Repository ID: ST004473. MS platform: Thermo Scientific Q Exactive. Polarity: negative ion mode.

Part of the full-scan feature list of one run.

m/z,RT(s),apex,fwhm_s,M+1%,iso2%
210.000,1048,3.0e5,10,-,-
799.969,1048,1.8e5,5,-,-
106.041,1049,3.8e5,4,-,-
623.970,1049,2.4e5,7,-,-
322.001,1049,2.1e5,7,-,-
374.014,1049,2.0e5,6,-,-
140.009,1049,1.7e5,4,-,-
688.946,1049,1.5e5,10,-,-
140.981,1049,1.3e5,12,-,-
141.194,1049,1.2e5,4,-,-
918.979,1049,2.8e5,6,-,-
263.150,1049,2.5e5,14,-,-
604.958,1049,2.4e5,6,-,-
121.014,1049,1.8e5,3,-,-
770.949,1049,1.7e5,2,-,-
541.979,1049,1.6e5,3,-,-
606.999,1049,1.5e5,3,-,-
942.941,1049,1.5e5,4,-,-
141.046,1049,1.5e5,4,-,-
322.995,1049,1.5e5,10,-,-
141.037,1050,3.6e5,6,-,-
692.939,1050,3.5e5,6,-,-
553.960,1050,2.8e5,4,-,-
758.969,1050,2.6e5,5,-,-
180.038,1050,2.5e5,4,-,-
824.961,1050,2.3e5,4,-,-
606.942,1050,1.9e5,4,-,-
696.962,1050,1.7e5,2,-,-
340.990,1050,1.6e5,7,-,-
671.933,1050,1.5e5,3,-,-
155.033,1050,1.2e5,3,-,-
536.948,1050,3.6e5,3,-,-
411.983,1050,3.0e5,7,-,-
120.017,1050,2.3e5,4,-,-
568.986,1050,2.1e5,3,-,-
764.941,1050,2.1e5,4,-,-
696.933,1050,2.0e5,3,-,-
573.956,1050,1.9e5,3,-,-
227.005,1050,1.8e5,4,-,-
533.949,1050,1.7e5,5,-,-
592.947,1050,1.7e5,2,-,-
141.235,1050,1.2e5,5,-,-
342.979,1051,3.7e5,35,-,-
98.975,1051,3.2e5,31,-,-
630.960,1051,2.8e5,5,-,-
610.936,1051,2.7e5,6,-,-
712.963,1051,2.6e5,3,-,-
528.932,1051,2.6e5,3,-,-
262.876,1051,2.6e5,29,-,-
314.969,1051,2.2e5,4,-,-
495.947,1051,2.0e5,3,53,-
660.955,1051,2.0e5,3,-,-
442.964,1051,2.0e5,5,-,-
410.004,1051,1.7e5,5,-,-
365.964,1051,1.4e5,6,-,-
599.946,1051,1.4e5,3,-,-
120.020,1051,1.3e5,12,-,-
443.996,1051,1.2e5,4,-,-
138.988,1051,1.2e5,4,-,-
328.001,1051,1.1e5,6,-,-
475.951,1052,3.3e5,6,-,-
569.934,1052,2.6e5,3,-,-
548.957,1052,2.6e5,7,-,-
614.929,1052,2.3e5,4,-,-
532.926,1052,2.2e5,5,-,-
744.911,1052,1.7e5,3,-,-
245.997,1052,1.7e5,8,-,-
264.008,1052,1.5e5,5,-,-
380.935,1052,1.4e5,7,-,-
101.011,1052,1.3e5,13,-,-
447.967,1052,1.2e5,7,-,-
492.006,1052,1.2e5,5,-,-
532.955,1052,1.2e5,4,-,-
533.977,1052,1.1e5,4,-,-
590.941,1052,1.1e5,5,-,-
508.938,1052,9.9e4,5,-,-
362.988,1052,8.2e4,4,-,-
466.954,1052,3.9e5,5,-,-
384.951,1052,3.4e5,6,-,-
180.931,1052,3.1e5,21,-,-
196.983,1052,2.8e5,12,-,-
329.980,1052,2.2e5,5,-,-
518.931,1052,2.0e5,5,-,-
232.965,1052,2.0e5,8,-,-
662.909,1052,1.7e5,4,-,-
288.978,1052,1.6e5,4,-,-
600.935,1052,1.6e5,4,-,-
470.925,1052,1.6e5,5,-,-
96.977,1052,1.3e5,5,-,-
728.881,1052,1.2e5,3,-,-
426.935,1052,1.2e5,5,-,-
517.453,1052,1.1e5,4,-,-
264.953,1052,1.1e5,5,-,-
362.972,1052,9.7e4,3,-,-
462.938,1052,9.6e4,5,-,-
203.033,1052,9.2e4,6,-,-
299.006,1052,8.5e4,4,-,-
307.003,1052,7.9e4,2,-,-
393.948,1052,7.1e4,3,-,-
98.975,1053,3.1e5,2,-,-
232.979,1053,2.6e5,3,-,-
388.922,1053,2.0e5,6,-,-
232.925,1053,1.6e5,4,-,-
646.878,1053,1.5e5,4,-,-
174.955,1053,8.5e4,2,-,-
346.957,1053,7.6e4,3,-,-
101.981,1053,3.3e5,3,-,-
450.923,1053,2.3e5,4,-,-
498.902,1053,1.4e5,4,-,-
173.957,1053,1.3e5,3,-,-
93.046,1053,7.6e4,4,-,-
143.999,1053,6.8e4,9,-,-
287.969,1053,6.4e4,5,-,-
284.962,1053,6.1e4,8,-,-
458.910,1054,4.1e5,5,-,-
302.948,1054,3.4e5,7,-,-
330.964,1054,2.4e5,7,-,-
436.928,1054,2.0e5,7,-,-
416.899,1054,1.7e5,6,-,-
564.874,1054,1.4e5,5,-,-
410.904,1054,1.4e5,5,-,-
369.972,1054,1.2e5,4,-,-
130.060,1054,1.1e5,6,-,-
344.932,1054,1.1e5,7,-,-
206.975,1054,8.8e4,9,-,-
542.892,1054,8.8e4,3,-,-
176.044,1054,7.8e4,19,-,-
490.915,1054,6.8e4,6,-,-
402.917,1054,6.3e4,12,-,-
157.053,1054,6.3e4,4,-,-
99.926,1054,6.2e4,2,-,-
452.902,1054,5.5e4,3,-,-
484.920,1054,4.3e4,5,-,-
158.939,1054,1.8e5,3,-,-
482.871,1054,1.5e5,6,-,-
304.855,1054,1.3e5,3,-,-
247.106,1054,1.3e5,8,-,-
328.796,1054,7.1e4,3,-,-
494.886,1054,6.7e4,4,-,-
522.863,1054,6.5e4,2,-,-
367.882,1054,6.3e4,7,-,-
354.961,1054,5.4e4,5,-,-
520.910,1054,5.0e4,3,-,-
195.906,1054,5.0e4,3,-,-
144.975,1055,4.1e5,19,-,-
220.945,1055,3.7e5,10,-,-
97.000,1055,1.1e5,4,-,-
94.951,1055,8.7e4,6,-,-
347.886,1055,7.6e4,5,-,-
412.883,1055,7.2e4,6,-,-
408.912,1055,7.0e4,5,-,-
247.976,1055,5.8e4,4,-,-
272.958,1055,5.0e4,3,-,-
460.889,1055,5.0e4,3,-,-
259.986,1055,4.2e4,3,-,-
98.975,1056,2.8e5,13,-,-
222.915,1056,2.1e5,7,-,-
141.967,1056,1.7e5,5,-,-
248.961,1056,1.5e5,11,-,-
177.983,1056,1.3e5,13,-,-
438.907,1056,1.0e5,6,-,-
278.932,1056,7.0e4,14,-,-
238.958,1056,6.1e4,6,-,-
141.048,1056,5.1e4,3,-,-
212.091,1056,5.0e4,2,-,-
332.943,1056,4.8e4,3,-,-
164.957,1056,4.3e4,9,-,-
200.945,1056,4.1e4,2,-,-
141.064,1056,3.6e4,3,-,-
268.924,1056,4.0e5,9,-,-
334.896,1056,3.7e5,9,-,-
286.917,1056,2.4e5,9,-,-
306.919,1056,2.4e5,10,-,-
298.932,1056,2.0e5,18,-,-
354.925,1056,1.9e5,8,-,-
400.868,1056,1.9e5,10,-,-
244.906,1056,1.2e5,10,-,-
80.012,1056,9.7e4,13,-,-
346.912,1056,8.5e4,5,-,-
356.904,1056,8.1e4,9,-,-
328.901,1056,7.1e4,6,-,-
311.939,1056,6.2e4,7,-,-
184.092,1056,6.1e4,10,-,-
276.950,1056,5.8e4,15,-,-
612.797,1056,5.6e4,9,-,-
350.870,1056,4.4e4,6,-,-
138.999,1056,4.2e4,12,-,-
207.945,1056,4.1e4,6,-,-
222.943,1056,3.7e4,7,-,-
180.932,1057,2.3e5,7,-,-
326.909,1057,1.2e5,7,-,-
246.858,1057,1.1e5,7,-,-
202.953,1057,9.6e4,10,-,-
312.915,1057,7.5e4,10,-,-
114.980,1057,6.7e4,18,-,-
440.860,1057,5.5e4,5,-,-
283.029,1057,5.0e4,13,-,-
272.922,1057,1.6e5,10,-,-
440.886,1057,7.2e4,8,-,-
392.881,1057,6.3e4,6,-,-
205.065,1057,6.1e4,5,-,-
330.880,1057,5.8e4,9,-,-
342.896,1057,5.7e4,7,-,-
190.955,1057,4.9e4,7,-,-
99.047,1057,4.8e4,10,-,-
100.010,1058,3.1e5,4,-,-
99.038,1058,2.8e5,8,-,-
206.950,1058,1.6e5,13,-,-
262.929,1058,7.3e4,11,-,-
180.952,1058,5.9e4,31,-,-
179.049,1058,5.8e4,10,-,-
370.873,1058,4.7e4,15,-,-
436.844,1058,4.0e4,15,-,-
198.966,1058,1.8e5,15,-,-
178.934,1058,1.0e5,11,-,-
310.878,1058,6.6e4,12,-,-
283.023,1058,6.4e4,10,-,-
220.919,1058,6.0e4,3,-,-
272.947,1058,4.7e4,3,-,-
378.886,1058,4.3e4,9,-,-
130.060,1059,1.1e5,3,-,-
254.961,1059,1.0e5,17,-,-
123.048,1059,6.5e4,6,-,-
78.937,1059,5.7e4,5,-,-
178.897,1059,4.5e4,4,-,-
182.989,1060,1.1e5,19,-,-
179.976,1060,1.0e5,16,-,-
258.047,1060,6.3e4,12,-,-
256.996,1060,5.3e4,16,-,-
177.987,1060,5.2e4,15,-,-
212.091,1060,4.2e4,8,-,-
201.020,1060,2.1e5,22,-,-
198.937,1060,6.7e4,13,-,-
248.973,1060,4.1e4,8,-,-
224.916,1061,1.9e5,16,-,-
96.960,1061,1.5e5,11,-,-
122.968,1061,5.5e4,10,-,-
130.060,1062,1.2e5,6,-,-
264.908,1062,9.7e4,16,-,-
158.944,1062,7.2e4,18,-,-
113.024,1062,6.2e4,7,-,-
158.970,1062,4.3e4,20,-,-
89.051,1062,3.5e4,12,-,-
97.000,1062,2.1e5,8,-,-
78.981,1062,7.5e4,13,-,-
248.987,1062,7.4e4,9,-,-
145.051,1062,4.1e4,8,-,-
112.052,1064,3.7e5,9,-,-
119.035,1064,3.3e5,19,-,-
96.939,1064,2.3e5,6,-,-
94.951,1064,1.2e5,11,-,-
78.936,1064,8.2e4,10,-,-
154.940,1064,6.5e4,19,-,-
178.896,1064,5.8e4,10,-,-
214.940,1064,7.4e4,28,-,-
145.971,1064,4.7e4,20,-,-
367.047,1064,3.6e4,37,-,-
134.973,1065,3.1e5,26,-,-
114.936,1065,6.2e4,40,-,-
123.902,1065,4.9e4,37,-,-
95.010,1065,1.1e5,8,-,-
156.998,1066,1.7e5,21,-,-
159.009,1067,5.2e4,26,-,-
118.952,1068,1.2e5,31,-,-
95.010,1069,1.2e5,10,-,-
130.060,1069,1.1e5,4,-,-
136.962,1069,6.9e4,30,-,-
180.932,1069,4.9e4,12,-,-
179.049,1069,3.7e4,13,-,-
96.960,1070,1.7e5,9,-,-
98.975,1070,1.2e5,11,-,-
91.030,1071,3.7e4,7,-,-
178.896,1071,3.6e4,22,-,-
99.037,1071,1.1e5,4,-,-
154.941,1072,5.6e4,9,-,-
96.939,1076,2.2e5,7,-,-
91.030,1076,8.0e4,5,-,-
96.939,1078,2.2e5,2,-,-
145.042,1078,1.6e5,5,-,-
94.951,1078,1.0e5,9,-,-
365.052,1078,8.6e4,51,-,-
78.936,1078,7.3e4,9,-,-
173.031,1078,6.9e4,5,-,-
155.064,1078,5.6e4,15,-,-
333.066,1078,3.8e4,17,-,-
130.061,1079,1.1e5,10,-,-
97.000,1080,2.4e5,4,-,-
145.154,1080,2.0e5,4,-,-
173.178,1080,1.0e5,5,-,-
277.090,1080,9.2e4,17,-,-
78.981,1080,8.0e4,12,-,-
96.939,1080,2.8e5,5,-,-
94.951,1080,1.3e5,6,-,-
309.105,1080,1.0e5,16,-,-
78.937,1080,9.2e4,19,-,-
256.111,1080,7.1e4,20,-,-
131.035,1080,7.0e4,5,-,-
110.072,1080,4.4e4,19,-,-
369.042,1080,3.5e4,28,-,-
145.043,1081,2.8e5,4,-,-
173.031,1081,1.4e5,6,-,-
239.040,1081,1.0e5,14,-,-
181.059,1081,3.6e4,15,-,-
229.081,1081,2.0e5,18,-,-
267.094,1081,1.4e5,18,-,-
141.072,1082,9.1e4,2,-,-
347.060,1082,8.8e4,21,-,-
291.055,1082,4.0e4,15,-,-
230.076,1083,2.2e5,15,-,-
265.057,1083,3.9e5,22,-,-
185.091,1083,3.7e5,17,6,-
178.060,1083,3.3e5,20,7,-
313.186,1083,1.0e5,16,-,-
96.985,1083,7.0e4,26,-,-
337.111,1083,6.0e4,17,-,-
375.067,1083,5.1e4,22,-,-
301.051,1083,3.6e4,17,-,-
97.000,1084,2.9e5,5,-,-
293.064,1084,2.2e5,26,-,-
95.010,1084,1.3e5,6,-,-
155.065,1084,1.2e5,12,-,-
78.981,1084,9.2e4,5,-,-
175.109,1084,5.6e4,24,-,-
257.087,1084,4.2e4,22,-,-
341.192,1084,7.8e4,18,-,-
235.079,1084,7.8e4,20,-,-
140.964,1085,3.6e5,4,-,-
156.078,1085,3.5e5,25,9,-
174.101,1085,2.0e5,25,-,-
96.939,1086,2.9e5,9,-,-
147.102,1086,1.0e5,18,-,-
93.046,1086,8.6e4,27,-,-
98.975,1086,5.9e4,10,-,-
145.042,1087,3.1e5,4,7,-
145.154,1087,3.0e5,13,-,-
132.086,1087,2.2e5,25,10,-
271.081,1087,2.1e5,26,-,-
241.086,1087,1.1e5,25,-,-
243.075,1087,1.1e5,25,-,-
98.974,1088,1.8e5,13,-,-
96.985,1089,7.1e4,8,-,-
217.058,1089,5.5e4,28,-,-
89.051,1089,3.6e4,37,-,-
97.000,1089,2.9e5,9,-,-
347.216,1090,3.6e4,19,-,-
131.035,1090,7.7e4,16,-,-
141.071,1091,3.5e5,11,-,-
96.960,1091,1.9e5,26,-,-
173.177,1091,1.6e5,10,-,-
95.010,1091,1.3e5,3,-,-
78.981,1091,9.2e4,8,-,-
385.016,1091,4.8e4,35,-,-
141.070,1092,1.9e5,5,-,-
96.939,1093,2.8e5,5,-,-
173.032,1093,1.6e5,10,-,-
78.937,1093,9.6e4,15,-,-
96.999,1093,8.6e4,4,-,-
154.941,1093,6.0e4,10,-,-
91.030,1093,5.1e4,4,-,-
173.178,1094,1.2e5,4,-,-
155.063,1095,5.7e4,21,-,-
99.038,1095,5.3e4,14,-,-
131.131,1095,5.1e4,14,-,-
155.065,1095,9.3e4,4,16,-
123.989,1095,3.7e4,45,-,-
140.964,1096,3.0e5,10,-,-
173.032,1096,1.1e5,9,-,-
145.043,1096,1.7e5,9,-,-
98.975,1096,4.1e4,9,-,-
140.963,1097,2.6e5,4,-,-
145.153,1097,1.4e5,4,-,-
96.985,1097,6.7e4,5,-,-
155.065,1098,9.0e4,4,-,-
97.000,1098,2.7e5,3,-,-
145.042,1098,1.2e5,4,-,-
96.939,1099,2.9e5,7,-,-
96.960,1099,2.0e5,4,-,-
186.125,1099,1.8e5,19,-,-
94.951,1099,1.2e5,4,-,-
78.936,1099,9.1e4,4,-,-
140.964,1101,2.8e5,7,-,-
155.065,1101,7.0e4,10,-,-
96.985,1102,6.6e4,4,-,-
99.038,1103,3.8e4,19,-,-
78.936,1104,8.4e4,16,-,-
145.042,1104,7.2e4,4,-,-
95.010,1105,1.3e5,8,-,-
97.000,1105,3.0e5,23,-,-
98.974,1105,1.7e5,33,-,-
78.981,1105,9.8e4,10,-,-
96.939,1107,2.6e5,2,-,-
140.964,1107,2.3e5,7,-,-
91.030,1108,8.5e4,16,-,-
141.070,1108,2.2e5,8,-,-
96.960,1109,1.9e5,11,-,-
278.001,1112,1.2e5,43,-,-
96.985,1114,7.7e4,6,-,-
96.939,1115,3.0e5,11,-,-
141.070,1115,1.5e5,6,-,-
313.931,1116,1.7e5,24,-,-
